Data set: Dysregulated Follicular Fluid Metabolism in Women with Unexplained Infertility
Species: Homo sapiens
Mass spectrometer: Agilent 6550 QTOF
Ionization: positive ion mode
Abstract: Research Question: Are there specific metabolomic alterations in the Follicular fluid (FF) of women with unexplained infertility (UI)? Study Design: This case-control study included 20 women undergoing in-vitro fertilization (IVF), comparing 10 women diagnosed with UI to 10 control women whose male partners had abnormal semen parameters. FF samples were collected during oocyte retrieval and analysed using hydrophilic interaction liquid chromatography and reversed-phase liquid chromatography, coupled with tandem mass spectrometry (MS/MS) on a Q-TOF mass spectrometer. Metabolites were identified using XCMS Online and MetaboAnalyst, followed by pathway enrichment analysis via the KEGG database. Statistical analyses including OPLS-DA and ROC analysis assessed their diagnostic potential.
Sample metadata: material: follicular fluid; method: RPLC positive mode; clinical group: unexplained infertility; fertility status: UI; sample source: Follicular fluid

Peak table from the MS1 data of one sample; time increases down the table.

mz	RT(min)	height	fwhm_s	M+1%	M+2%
214.0485	17.93	4.0e2	28	-	-
217.0118	17.97	1.8e3	109	-	-
172.9530	17.97	1.4e3	114	-	-
120.0799	17.97	7.0e2	42	-	-
392.9469	17.97	6.9e2	42	-	-
131.0832	17.97	6.0e2	90	-	-
173.1268	17.97	5.2e2	24	-	-
357.0556	17.97	5.1e2	61	-	-
197.1143	17.97	4.2e2	55	-	-
332.9315	17.97	3.8e2	14	-	-
428.9178	17.97	3.1e2	28	-	-
111.9821	18.02	1.3e3	133	-	-
150.9397	18.02	1.2e3	106	-	-
131.9806	18.02	6.7e2	83	-	-
199.0866	18.02	6.2e2	34	-	-
167.1398	18.02	5.0e2	46	-	-
140.9889	18.02	4.9e2	21	-	-
101.0310	18.02	4.2e2	18	-	-
213.0727	18.02	4.1e2	39	-	-
173.0086	18.09	9.9e2	32	-	-
164.9195	18.09	8.1e2	26	-	-
169.0832	18.09	5.7e2	16	-	-
248.0302	18.09	4.6e2	25	-	-
205.1189	18.09	3.5e2	30	-	-
216.0231	18.13	6.0e2	102	-	-
340.3514	18.13	4.4e2	57	-	-
132.0621	18.13	4.1e2	23	-	-
129.0992	18.18	5.7e2	257	-	-
227.0752	18.18	5.0e2	25	-	-
310.7553	18.18	4.0e2	30	-	-
165.1242	18.18	4.0e2	39	-	-
301.9616	18.18	3.6e2	30	-	-
120.5653	18.18	3.1e2	28	-	-
114.0631	18.24	8.7e2	23	-	-
186.9890	18.24	7.8e2	51	-	-
159.0671	18.24	7.6e2	37	-	-
385.3403	18.24	5.9e2	187	-	-
181.0146	18.24	5.2e2	24	-	-
141.0977	18.24	3.9e2	29	-	-
199.9739	18.24	3.8e2	23	-	-
